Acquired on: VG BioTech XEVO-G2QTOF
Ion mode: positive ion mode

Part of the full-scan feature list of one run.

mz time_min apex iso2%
182.988 4.27 1.7e2 -
139.074 4.27 2.1e2 -
102.032 4.27 1.6e2 -
158.001 4.27 1.5e2 -
90.505 4.27 1.2e2 -
184.983 4.27 1.2e2 -
109.102 4.28 1.7e2 -
949.275 4.28 1.7e2 -
209.151 4.29 3.3e2 -
592.294 4.29 3.0e2 -
141.092 4.29 2.5e2 -
185.078 4.29 2.8e2 -
158.004 4.29 2.1e2 -
583.220 4.29 2.0e2 -
130.964 4.30 3.1e2 -
163.040 4.30 2.1e2 -
237.152 4.31 2.3e2 -
592.279 4.31 2.0e2 -
149.930 4.31 1.7e2 -
341.134 4.31 1.7e2 -
255.158 4.31 3.3e2 -
139.072 4.31 1.7e2 -
583.212 4.31 1.5e2 -
611.162 4.31 1.2e2 -
538.225 4.31 1.2e2 -
610.311 4.32 1.6e2 -
341.144 4.32 1.4e2 -
181.122 4.32 1.9e2 -
171.994 4.32 1.6e2 -
147.931 4.32 1.2e2 -
195.140 4.32 1.2e2 -
199.987 4.32 1.9e2 -
153.127 4.32 1.5e2 -
186.956 4.33 3.2e2 -
111.983 4.33 1.6e2 -
149.930 4.33 1.3e2 -
163.040 4.33 2.5e2 -
404.199 4.33 2.3e2 -
102.035 4.33 1.5e2 -
141.984 4.33 1.4e2 -
199.992 4.34 1.6e2 -
90.506 4.34 1.2e2 -
592.297 4.34 1.2e2 -
197.116 4.34 2.2e2 -
202.950 4.34 1.3e2 -
156.963 4.34 1.3e2 -
595.173 4.35 2.1e2 -
586.237 4.35 2.7e2 -
567.223 4.35 2.2e2 -
182.987 4.35 2.0e2 -
469.276 4.35 1.5e2 -
404.185 4.35 1.6e2 -
151.075 4.35 1.4e2 -
405.126 4.35 1.3e2 -
169.978 4.36 3.2e2 -
236.135 4.36 1.4e2 -
592.290 4.36 1.3e2 -
112.016 4.36 3.2e2 -
128.950 4.36 2.6e2 -
409.160 4.36 1.9e2 -
470.262 4.36 1.2e2 -
170.093 4.36 1.2e2 -
371.205 4.36 2.1e2 -
416.262 4.36 1.5e2 -
603.342 4.37 1.8e2 -
586.261 4.37 1.2e2 -
158.000 4.37 1.5e2 -
130.962 4.38 1.7e2 -
587.232 4.38 1.3e2 -
165.090 4.38 1.3e2 -
154.989 4.38 2.3e2 -
487.251 4.38 1.5e2 -
169.973 4.39 2.3e2 -
123.080 4.39 1.9e2 -
187.093 4.39 1.8e2 -
451.253 4.39 1.7e2 -
177.053 4.39 1.2e2 -
128.951 4.39 3.4e2 -
441.299 4.39 2.2e2 -
487.274 4.39 3.7e2 -
626.300 4.39 1.8e2 -
237.151 4.39 1.7e2 -
147.929 4.39 1.3e2 -
197.117 4.40 1.6e2 -
149.929 4.40 1.5e2 -
163.041 4.40 1.6e2 -
171.991 4.41 2.4e2 -
109.100 4.41 1.4e2 -
102.033 4.41 1.2e2 -
169.084 4.41 3.5e2 -
199.986 4.41 1.6e2 -
190.953 4.41 1.2e2 -
153.127 4.41 2.5e2 -
435.158 4.42 1.6e2 -
197.121 4.42 1.3e2 -
210.158 4.43 1.2e2 -
211.137 4.45 1.8e2 -
549.202 4.45 1.2e2 -
549.227 4.45 2.3e2 -
550.218 4.45 1.3e2 -
